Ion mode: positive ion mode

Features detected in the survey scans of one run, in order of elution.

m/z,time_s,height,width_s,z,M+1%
688.662,968,4.8e1,6,-,-
609.612,968,4.6e1,9,-,-
645.600,968,3.6e1,10,-,-
651.657,968,3.4e1,3,-,-
708.694,968,2.4e1,7,-,-
607.596,969,6.1e1,7,-,-
664.661,969,5.8e1,11,-,-
644.609,969,5.5e1,4,-,-
619.597,969,4.7e1,12,-,-
657.609,969,2.6e1,6,-,-
838.815,969,1.6e1,5,-,-
217.103,969,9.1e0,5,-,-
579.556,969,5.4e1,5,-,-
652.658,969,4.9e1,5,-,-
430.907,969,4.2e1,11,-,-
687.654,969,2.3e1,8,-,-
492.441,969,2.3e1,5,-,-
357.252,969,1.6e1,5,-,-
756.728,969,1.2e1,5,-,-
586.534,970,4.2e1,5,-,-
547.494,970,2.5e1,4,-,-
714.674,970,2.3e1,3,-,-
703.662,970,1.9e1,5,-,-
581.576,970,6.4e1,36,-,-
601.540,970,2.8e1,4,-,-
186.147,970,1.9e1,5,-,-
469.930,970,1.8e1,3,-,-
621.604,971,4.7e1,5,-,-
338.333,971,3.9e1,4,-,-
680.697,971,3.3e1,5,-,-
397.292,971,1.9e1,5,-,-
369.282,971,1.7e1,7,-,-
565.552,971,5.1e1,5,-,-
560.499,971,5.0e1,9,-,-
563.527,971,4.3e1,29,-,-
558.504,971,4.2e1,3,-,-
611.625,971,3.2e1,7,-,-
693.701,971,3.0e1,6,-,-
407.327,971,2.5e1,3,-,-
716.714,971,2.1e1,4,-,-
674.650,972,5.6e1,11,-,-
158.963,972,5.6e1,12,-,-
676.654,972,5.2e1,9,-,-
595.587,972,5.2e1,6,-,-
589.537,972,4.2e1,3,-,-
654.613,972,3.7e1,4,-,-
541.545,972,3.0e1,7,-,-
530.466,972,2.7e1,3,-,-
641.570,972,2.0e1,4,-,-
136.023,972,1.7e1,4,-,-
573.501,972,2.7e1,10,-,-
634.880,972,1.9e1,4,-,-
456.445,972,1.1e1,3,-,-
800.807,972,1.0e1,4,-,-
142.993,972,9.6e0,5,-,-
664.650,973,6.1e1,3,-,-
146.978,973,3.7e1,8,-,-
572.519,973,3.3e1,9,-,-
639.642,973,2.8e1,5,-,-
695.736,973,1.3e1,4,-,-
520.480,973,5.4e1,12,-,-
605.575,973,4.8e1,6,-,-
692.691,973,4.2e1,6,-,-
508.477,973,4.1e1,9,-,-
675.641,973,3.4e1,11,-,-
684.631,973,3.3e1,7,-,-
597.602,973,3.3e1,5,-,-
470.463,973,2.4e1,4,-,-
738.683,973,1.0e1,4,-,-
593.577,974,5.8e1,3,-,-
553.547,974,5.5e1,13,-,-
642.580,974,4.2e1,4,-,-
265.961,974,3.9e1,5,-,-
677.662,974,3.4e1,4,-,-
494.466,974,3.3e1,7,-,-
547.501,974,3.0e1,7,-,-
544.478,974,2.6e1,5,-,-
500.508,974,2.5e1,5,-,-
505.439,974,1.2e1,3,-,-
534.492,974,5.7e1,21,-,-
565.541,974,5.1e1,4,-,-
666.684,974,4.8e1,8,-,-
690.683,974,4.3e1,14,-,-
498.490,974,3.4e1,4,-,-
698.635,974,2.3e1,4,-,-
115.089,974,1.7e1,6,-,-
762.762,974,1.1e1,5,-,-
567.556,975,5.7e1,17,-,-
668.606,975,2.6e1,5,-,-
660.639,975,6.4e1,6,-,-
579.561,975,5.9e1,17,-,-
680.700,975,3.3e1,4,-,-
667.676,975,2.4e1,7,-,-
143.070,975,2.4e1,9,-,-
355.276,975,1.4e1,5,-,-
519.445,975,1.3e1,7,-,-
652.667,976,5.4e1,8,-,-
570.588,976,3.8e1,7,-,-
338.335,976,2.6e1,4,-,-
619.423,976,1.9e1,6,-,-
581.570,976,5.6e1,6,-,-
673.656,976,3.5e1,5,-,-
572.507,976,3.3e1,5,-,-
656.619,976,3.2e1,4,-,-
401.928,976,1.5e1,6,-,-
756.739,976,1.4e1,4,-,-
638.647,977,6.0e1,4,-,-
628.584,977,5.3e1,7,-,-
551.534,977,4.7e1,5,-,-
657.626,977,2.6e1,4,-,-
718.737,977,2.2e1,4,-,-
170.093,977,1.5e1,10,-,-
327.248,977,1.2e1,6,-,-
561.510,977,3.4e1,9,-,-
706.701,977,2.8e1,9,-,-
103.957,977,2.7e1,17,-,-
313.238,977,1.5e1,5,-,-
586.521,978,4.2e1,8,-,-
549.520,978,3.6e1,5,-,-
584.598,978,3.3e1,3,-,-
700.652,978,3.3e1,4,-,-
716.695,978,3.2e1,5,-,-
686.638,978,3.0e1,3,-,-
504.438,978,1.8e1,7,-,-
599.519,978,1.7e1,6,-,-
545.481,978,1.6e1,7,-,-
593.572,978,6.3e1,7,-,-
630.595,978,6.1e1,7,-,-
512.511,978,5.4e1,9,-,-
672.632,978,4.9e1,7,-,-
482.455,978,3.7e1,6,-,-
559.496,978,2.5e1,5,-,-
613.519,978,2.3e1,3,-,-
740.719,978,2.0e1,6,-,-
770.784,978,1.8e1,3,-,-
535.493,979,3.5e1,6,-,-
647.627,979,3.0e1,4,-,-
485.355,979,2.9e1,5,-,-
384.345,979,1.4e1,5,-,-
658.619,979,5.5e1,19,-,-
586.531,979,4.7e1,8,-,-
670.619,979,3.9e1,5,-,-
629.578,979,3.5e1,9,-,-
518.465,979,2.8e1,7,-,-
223.990,979,1.2e1,5,-,-
102.072,979,1.1e1,3,-,-
528.426,979,1.0e1,4,-,-
574.520,980,5.6e1,4,-,-
556.564,980,4.7e1,7,-,-
688.672,980,3.9e1,5,-,-
558.494,980,3.3e1,9,-,-
635.613,980,5.2e1,7,-,-
589.539,980,3.8e1,5,-,-
637.633,981,3.7e1,4,-,-
663.648,981,3.4e1,7,-,-
514.526,981,3.0e1,7,-,-
494.455,981,2.7e1,3,-,-
141.954,981,1.4e1,7,-,-
719.701,981,1.3e1,3,-,-
110.015,981,1.3e1,4,-,-
636.640,981,6.5e1,5,-,-
692.697,981,4.5e1,6,-,-
338.340,981,3.9e1,2,-,-
555.566,981,3.2e1,10,-,-
615.558,981,3.0e1,6,-,-
684.629,981,2.6e1,3,-,-
734.763,981,2.1e1,6,-,-
486.501,981,2.0e1,4,-,-
327.244,981,1.3e1,6,-,-
517.448,981,1.1e1,5,-,-
666.660,982,4.3e1,3,-,-
546.490,982,3.6e1,8,-,-
570.496,982,2.2e1,7,-,-
478.425,982,1.6e1,8,-,-
369.291,982,1.6e1,3,-,-
621.606,982,5.4e1,20,-,-
647.619,982,4.3e1,13,-,-
141.969,982,3.0e1,5,-,-
574.529,983,5.6e1,4,-,-
546.495,983,5.2e1,26,-,-
560.498,983,4.9e1,5,-,-
441.341,983,4.8e1,13,-,-
676.661,983,4.6e1,4,-,-
520.484,983,4.4e1,9,-,-
665.656,983,3.8e1,3,-,-
561.510,983,3.7e1,6,-,-
686.652,983,3.4e1,6,-,-
184.985,983,3.2e1,7,-,-
601.547,983,2.8e1,9,-,-
511.510,983,2.8e1,9,-,-
413.279,983,2.8e1,4,-,-
522.494,983,5.6e1,14,-,-
607.590,983,5.4e1,9,-,-
567.568,983,4.7e1,3,-,-
595.594,983,4.7e1,9,-,-
651.640,983,4.3e1,3,-,-
600.538,983,4.3e1,6,-,-
656.603,983,3.5e1,4,-,-
143.960,983,2.9e1,9,-,-
634.869,983,2.7e1,9,-,-
714.687,983,2.3e1,10,-,-
687.647,983,2.0e1,5,-,-
397.288,983,1.8e1,8,-,-
556.471,983,1.5e1,5,-,-
773.772,983,1.2e1,8,-,-
301.140,983,1.2e1,3,-,-
652.662,984,5.0e1,7,-,-
487.363,984,2.6e1,3,-,-
105.955,984,1.1e1,6,-,-
664.661,984,5.8e1,16,-,-
565.542,984,5.0e1,10,-,-
510.488,984,4.7e1,4,-,-
551.529,984,4.7e1,4,-,-
649.637,984,4.7e1,18,-,-
605.571,984,4.6e1,4,-,-
496.479,984,4.3e1,5,-,-
566.877,984,3.4e1,13,-,-
698.643,984,3.4e1,7,-,-
571.485,984,2.1e1,4,-,-
182.966,984,1.6e1,5,-,-
112.515,984,1.0e1,7,-,-
603.557,985,4.6e1,7,-,-
690.670,985,4.6e1,5,-,-
512.513,985,4.5e1,10,-,-
677.661,985,3.5e1,4,-,-
570.591,985,2.9e1,6,-,-
643.592,985,2.3e1,9,-,-
678.664,985,3.7e1,3,-,-
555.559,985,3.0e1,9,-,-
684.640,985,2.9e1,3,-,-
482.470,985,2.9e1,5,-,-
530.464,985,1.6e1,2,-,-
541.538,986,3.0e1,7,-,-
661.619,986,3.0e1,4,-,-
716.692,986,2.9e1,8,-,-
617.566,986,3.8e1,4,-,-
659.623,986,3.0e1,7,-,-
480.444,986,2.2e1,7,-,-
470.479,986,2.1e1,4,-,-
102.088,986,1.6e1,5,-,-
683.614,986,1.4e1,6,-,-
635.624,987,4.1e1,4,-,-
537.514,987,3.9e1,10,-,-
793.557,987,2.9e1,6,-,-
602.558,987,6.4e1,14,-,-
682.624,987,3.1e1,4,-,-
407.326,987,2.8e1,8,-,-
143.065,987,2.3e1,15,-,-
657.587,987,2.2e1,5,-,-
530.836,987,1.2e1,3,-,-
630.585,988,6.2e1,8,-,-
534.498,988,5.7e1,11,-,-
649.625,988,3.8e1,8,-,-
498.894,988,3.3e1,10,-,-
686.631,988,3.2e1,4,-,-
570.472,988,2.2e1,4,-,-
751.527,988,1.5e1,3,-,-
722.753,988,1.5e1,3,-,-
624.629,988,5.8e1,9,-,-
674.654,988,5.3e1,7,-,-
605.579,988,4.8e1,6,-,-
686.646,988,2.8e1,4,-,-
484.487,988,2.8e1,5,-,-
509.471,988,2.4e1,5,-,-
141.977,988,1.5e1,6,-,-
707.479,988,1.4e1,5,-,-
447.905,988,1.4e1,4,-,-
660.639,989,6.4e1,14,1,45
510.499,989,4.9e1,6,-,-
586.533,989,4.0e1,8,-,-
569.567,989,3.9e1,11,-,-
692.712,989,3.3e1,5,-,-
533.460,989,2.3e1,5,-,-
521.471,989,1.9e1,3,-,-
485.353,989,1.8e1,6,-,-
136.019,989,1.8e1,7,-,-
326.869,989,1.7e1,4,-,-
715.706,989,1.5e1,5,-,-
658.611,989,5.0e1,7,-,-
676.674,989,4.7e1,8,-,-
719.685,989,1.1e1,6,-,-
567.550,990,4.2e1,5,-,-
535.491,990,2.4e1,4,-,-
750.523,990,1.9e1,5,-,-
449.360,990,1.7e1,4,-,-
744.733,990,1.7e1,6,-,-
565.549,990,4.6e1,6,-,-
619.601,990,4.3e1,9,-,-
542.554,990,3.1e1,5,-,-
705.501,990,2.8e1,7,-,-
726.659,990,1.8e1,6,-,-
699.647,990,1.7e1,5,-,-
744.574,990,1.7e1,2,-,-
692.694,991,4.2e1,6,-,-
496.473,991,4.1e1,3,-,-
551.525,991,4.0e1,3,-,-
680.674,991,3.9e1,8,-,-
539.529,991,3.6e1,2,-,-
707.727,991,1.7e1,6,-,-
741.856,991,1.5e1,4,-,-
102.092,991,1.5e1,5,-,-
304.975,991,1.2e1,5,-,-
452.421,991,1.1e1,4,-,-
662.644,991,5.6e1,4,1,54
628.569,991,4.6e1,18,-,-
603.561,991,4.5e1,5,-,-
679.683,991,2.9e1,4,-,-
698.663,991,2.9e1,4,-,-
143.957,991,1.9e1,9,-,-
577.543,992,4.4e1,7,-,-
649.627,992,3.6e1,3,-,-
523.492,992,3.2e1,5,-,-
575.403,992,2.3e1,6,-,-
605.880,992,1.8e1,7,-,-
471.323,992,1.7e1,5,-,-
567.560,992,5.2e1,3,-,-
619.587,992,4.6e1,6,-,-
661.482,992,3.4e1,5,-,-
642.596,992,3.4e1,5,-,-
498.497,992,3.2e1,10,-,-
357.259,992,1.9e1,4,-,-
585.467,992,1.6e1,7,-,-
497.479,992,1.4e1,4,-,-
638.633,993,5.6e1,5,-,-
553.549,993,4.6e1,13,-,-
512.506,993,4.4e1,9,-,-
652.679,993,4.4e1,4,-,-
523.501,993,3.0e1,9,-,-
690.676,993,3.8e1,5,-,-
598.510,993,2.6e1,6,-,-
599.505,993,2.5e1,8,-,-
324.323,993,2.2e1,3,-,-
678.676,994,4.9e1,12,-,-
645.598,994,3.4e1,11,-,-
734.754,994,2.6e1,11,-,-
528.539,994,2.2e1,4,-,-
693.704,994,1.8e1,5,-,-
600.545,994,4.4e1,6,-,-
656.582,994,4.2e1,4,-,-
533.469,994,2.6e1,4,-,-
186.149,994,1.7e1,5,-,-
491.423,994,1.0e1,5,-,-
510.491,995,5.1e1,13,-,-
651.638,995,3.9e1,3,-,-
569.579,995,3.4e1,5,-,-
625.634,995,3.2e1,6,-,-
659.622,995,2.9e1,4,-,-
542.545,995,2.8e1,4,-,-
770.826,995,2.4e1,5,-,-
399.301,995,2.3e1,4,-,-
327.244,995,1.7e1,6,-,-
526.528,995,5.0e1,6,-,-
579.565,995,4.9e1,4,-,-
666.660,995,4.9e1,5,-,-
146.979,995,4.2e1,20,-,-
686.639,995,3.5e1,7,-,-
641.587,995,2.0e1,4,-,-
530.841,995,1.8e1,6,-,-
385.283,995,1.8e1,6,-,-
548.503,996,4.9e1,4,-,-
413.272,996,4.5e1,7,-,-
484.482,996,2.8e1,5,-,-
129.986,996,2.5e1,30,-,-
666.825,996,1.4e1,9,-,-
644.600,996,5.8e1,15,-,-
602.568,996,5.6e1,6,-,-
575.525,996,3.6e1,5,-,-
661.643,996,3.0e1,3,-,-
514.518,996,2.7e1,4,-,-
143.068,996,2.5e1,17,-,-
485.360,996,1.3e1,4,-,-
663.639,997,3.5e1,6,-,-
482.464,997,3.1e1,10,-,-
665.660,997,3.1e1,4,-,-
617.446,997,2.7e1,7,-,-
186.144,997,2.3e1,6,-,-
518.476,997,2.2e1,3,-,-
599.619,997,1.2e1,2,-,-
406.331,998,6.1e1,4,-,-
562.527,998,5.4e1,5,-,-
591.553,998,5.1e1,9,-,-
583.587,998,4.8e1,26,-,-
313.229,998,2.3e1,6,-,-
609.601,998,5.3e1,11,-,-
649.644,998,3.6e1,4,-,-
572.507,998,3.4e1,8,-,-
663.664,998,2.7e1,4,-,-
691.671,998,2.3e1,3,-,-
464.412,998,1.3e1,3,-,-
536.500,999,5.1e1,5,-,-
605.572,999,5.1e1,11,-,-
666.671,999,3.6e1,5,-,-
549.500,999,3.1e1,6,-,-
685.414,999,2.3e1,3,-,-
476.402,999,1.3e1,5,-,-
610.621,999,5.4e1,4,-,-
103.956,999,2.4e1,13,-,-
527.527,999,2.2e1,6,-,-
703.691,999,2.0e1,5,-,-
665.677,999,1.9e1,3,-,-
